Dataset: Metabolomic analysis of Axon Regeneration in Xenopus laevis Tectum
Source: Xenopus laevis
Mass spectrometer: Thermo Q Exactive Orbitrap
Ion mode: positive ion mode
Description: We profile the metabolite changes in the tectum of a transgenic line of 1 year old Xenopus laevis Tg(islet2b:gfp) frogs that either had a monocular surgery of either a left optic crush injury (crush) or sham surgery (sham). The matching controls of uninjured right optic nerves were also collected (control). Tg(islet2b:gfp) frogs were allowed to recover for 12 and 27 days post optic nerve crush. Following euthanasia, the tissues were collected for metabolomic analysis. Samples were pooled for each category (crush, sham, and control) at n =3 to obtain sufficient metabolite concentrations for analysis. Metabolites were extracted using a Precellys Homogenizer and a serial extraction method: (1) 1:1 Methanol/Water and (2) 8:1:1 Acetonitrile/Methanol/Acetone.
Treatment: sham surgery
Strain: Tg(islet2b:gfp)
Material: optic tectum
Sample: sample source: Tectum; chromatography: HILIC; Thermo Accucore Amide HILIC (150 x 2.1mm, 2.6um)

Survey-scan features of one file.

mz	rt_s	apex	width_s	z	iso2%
273.1663	769	4.4e5	4	1	-
79.9902	769	4.2e5	4	-	-
304.2989	769	4.1e5	4	1	2
102.1279	769	4.0e5	4	1	-
282.3146	769	4.0e5	4	1	-
203.1749	769	3.8e5	4	1	-
256.2990	769	3.5e5	4	1	-
118.1226	769	3.1e5	4	1	-
75.1003	769	3.0e5	4	-	-
95.0607	769	2.8e5	4	-	-
146.1172	769	2.5e5	4	1	-
103.0949	769	2.3e5	4	-	-
300.3251	769	2.1e5	4	1	-
313.1975	769	2.1e5	4	1	-
111.0917	769	2.0e5	4	-	-
352.1813	769	2.0e5	4	1	-
279.0924	769	2.0e5	9	1	-
100.1123	769	1.8e5	4	1	-
104.1089	769	1.7e5	4	-	-
87.1002	769	1.7e5	4	-	-
360.3612	769	1.4e5	4	1	-
217.1041	769	1.4e5	4	-	-
74.0718	769	1.3e5	4	-	-
106.0458	769	1.3e5	4	-	-
81.0452	769	1.2e5	4	-	-
342.3355	769	1.2e5	4	1	-
324.1501	769	1.2e5	6	1	-
255.1559	769	1.1e5	4	1	-
196.2054	769	1.1e5	4	1	-
116.1070	769	1.1e5	4	-	-
123.0790	769	1.1e5	4	-	-
97.0763	769	1.1e5	4	-	-
155.1441	769	1.1e5	4	1	-
215.1248	769	1.0e5	4	-	-
261.1301	769	1.0e5	4	1	-
130.1588	769	1.0e5	3	1	-
305.1561	769	8.9e4	4	-	-
119.1178	769	8.7e4	4	-	-
74.0968	771	2.8e5	6	-	-
102.0915	773	5.6e5	4	1	-
105.0424	773	5.1e5	3	1	-
86.0968	773	4.6e5	4	1	-
83.0608	773	3.3e5	4	-	-
105.1105	773	1.6e5	4	-	-
88.1124	773	1.4e5	4	1	-
79.9901	773	1.0e5	4	-	-
167.1539	779	7.1e5	7	1	-
155.1441	779	1.5e5	4	-	-
283.3180	779	8.7e4	7	-	-
83.0608	782	1.1e6	4	1	-
88.1125	782	1.0e6	3	1	-
105.1105	782	1.0e6	4	1	-
332.3301	782	7.0e5	4	1	3
113.1074	782	6.7e5	4	1	-
298.3096	782	5.6e5	7	1	-
304.2989	782	5.3e5	4	1	2
102.1279	782	5.2e5	4	1	-
282.3147	782	4.9e5	4	-	-
273.1664	782	4.7e5	4	1	-
352.1814	782	4.6e5	4	1	-
279.0925	782	4.2e5	4	1	-
256.2991	782	4.0e5	4	1	2
75.1003	782	3.9e5	4	-	-
203.1749	782	3.9e5	4	1	-
118.1226	782	3.4e5	4	-	-
79.9902	782	3.4e5	4	-	-
324.1502	782	3.4e5	4	1	-
146.1172	782	3.2e5	7	-	-
95.0607	782	3.0e5	4	-	-
100.1123	782	2.7e5	4	-	-
300.3252	782	2.4e5	7	1	-
360.3613	782	2.1e5	4	1	-
111.0917	782	2.0e5	4	-	-
144.9818	782	1.9e5	7	-	-
87.1002	782	1.8e5	4	-	-
342.3356	782	1.8e5	4	1	-
103.0949	782	1.8e5	4	-	-
81.0452	782	1.7e5	4	-	-
313.1975	782	1.7e5	4	1	-
196.2055	782	1.5e5	4	1	-
217.1041	782	1.4e5	7	1	-
130.1588	782	1.4e5	4	1	-
116.1070	782	1.4e5	4	1	-
97.0763	782	1.3e5	4	-	-
263.0881	782	1.2e5	4	-	-
240.1799	782	1.2e5	4	1	-
353.1442	782	1.2e5	4	1	-
153.1383	782	1.2e5	4	-	-
308.2422	782	1.1e5	4	1	-
132.1017	782	1.1e5	4	-	-
182.1899	782	1.1e5	4	1	-
123.0790	782	1.1e5	4	-	-
296.2423	782	1.1e5	4	1	-
125.1072	782	1.1e5	4	-	-
336.2734	782	1.0e5	4	-	-
215.1249	782	1.0e5	7	-	-
139.1226	782	9.9e4	4	1	-
261.1301	782	9.7e4	4	1	-
337.1453	782	9.2e4	4	-	-
305.1561	782	9.2e4	7	-	-
119.1179	782	9.1e4	4	-	-
296.2939	782	8.7e4	7	1	-
86.0968	788	4.2e5	4	1	-
332.3300	788	4.1e5	4	1	-
279.0924	788	3.6e5	4	1	-
282.3146	788	3.2e5	4	1	-
304.2988	788	3.1e5	4	1	-
352.1813	788	2.8e5	4	1	-
146.1172	788	2.5e5	4	1	-
256.2990	788	2.4e5	4	-	-
203.1749	788	2.1e5	4	1	-
324.1501	788	1.8e5	4	1	-
300.3251	788	1.6e5	4	-	-
155.1440	788	1.2e5	4	-	-
215.1248	788	1.0e5	4	1	-
105.0424	790	7.5e5	4	-	-
102.0915	790	7.0e5	5	1	-
88.1124	790	2.6e5	5	-	-
83.0608	790	2.4e5	4	-	-
79.9901	790	1.2e5	3	-	-
105.0425	794	1.0e6	4	1	-
167.1539	794	6.7e5	6	1	5
88.1125	794	6.0e5	4	1	-
332.3301	794	5.2e5	4	1	2
105.1105	794	5.1e5	4	1	-
298.3095	794	4.8e5	4	1	2
83.0608	794	4.7e5	4	1	-
304.2989	794	4.3e5	4	1	2
282.3147	794	4.0e5	4	1	6
256.2991	794	3.1e5	4	1	-
146.1172	794	3.0e5	4	1	3
352.1814	794	2.9e5	4	1	-
113.1074	794	2.8e5	4	1	-
279.0925	794	2.8e5	7	1	-
203.1749	794	2.4e5	4	1	-
273.1664	794	2.4e5	4	1	-
118.1226	794	2.3e5	4	1	-
300.3252	794	2.0e5	4	1	-
79.9902	794	1.9e5	4	-	-
144.9818	794	1.8e5	7	1	45
102.1279	794	1.8e5	4	1	-
324.1502	794	1.6e5	4	1	-
360.3613	794	1.5e5	4	1	-
342.3356	794	1.4e5	4	1	-
95.0607	794	1.2e5	4	-	-
155.1441	794	1.2e5	6	1	-
87.1002	794	1.0e5	4	-	-
353.1443	794	1.0e5	4	1	-
100.1123	794	9.9e4	4	-	-
263.0881	794	9.6e4	6	1	-
132.1017	794	9.4e4	4	1	16
313.1975	794	9.4e4	7	1	-
217.1041	794	8.9e4	7	-	-
116.1070	794	8.8e4	4	-	-
111.0917	794	8.8e4	4	-	-
153.1382	794	8.8e4	6	-	-
86.0967	799	2.9e5	3	-	-
102.0915	799	2.2e5	3	-	-
105.0424	799	2.1e5	5	-	-
74.0969	805	1.3e6	4	-	-
102.1279	805	9.3e4	3	-	-
102.0915	808	1.3e6	4	1	1
298.3095	808	4.9e5	6	1	1
332.3301	808	4.8e5	6	1	3
88.1124	808	4.3e5	4	-	-
105.1105	808	4.0e5	10	1	-
282.3147	808	3.7e5	6	1	5
352.1813	808	3.5e5	6	1	3
279.0925	808	3.4e5	6	1	2
256.2991	808	2.7e5	6	1	-
203.1749	808	2.6e5	6	1	-
273.1663	808	2.6e5	6	1	-
113.1074	808	2.3e5	6	1	-
118.1226	808	2.3e5	6	1	-
79.9902	808	1.9e5	4	-	-
324.1501	808	1.9e5	6	1	-
342.3356	808	1.5e5	6	1	-
360.3613	808	1.2e5	6	1	-
263.0881	808	1.2e5	6	1	-
132.1017	808	1.1e5	6	1	13
217.1041	808	1.0e5	6	-	-
353.1442	808	1.0e5	6	1	-
313.1975	808	9.5e4	6	1	-
167.1539	809	5.9e5	5	1	7
304.2989	809	3.6e5	6	1	-
146.1172	809	3.0e5	6	1	3
300.3252	809	1.9e5	6	1	-
155.1441	809	1.5e5	5	1	-
144.9818	809	1.4e5	6	1	46
153.1383	809	8.6e4	6	1	-
105.0424	811	8.6e5	7	1	-
83.0608	811	5.4e5	4	1	-
87.0920	811	9.4e4	5	-	-
86.0968	815	1.3e6	4	-	-
105.0424	815	3.8e5	4	-	-
113.1073	815	1.6e5	3	-	-
86.0968	819	1.1e6	3	-	-
102.0915	819	6.5e5	4	-	-
83.0608	819	3.0e5	4	-	-
79.9901	819	1.5e5	5	-	-
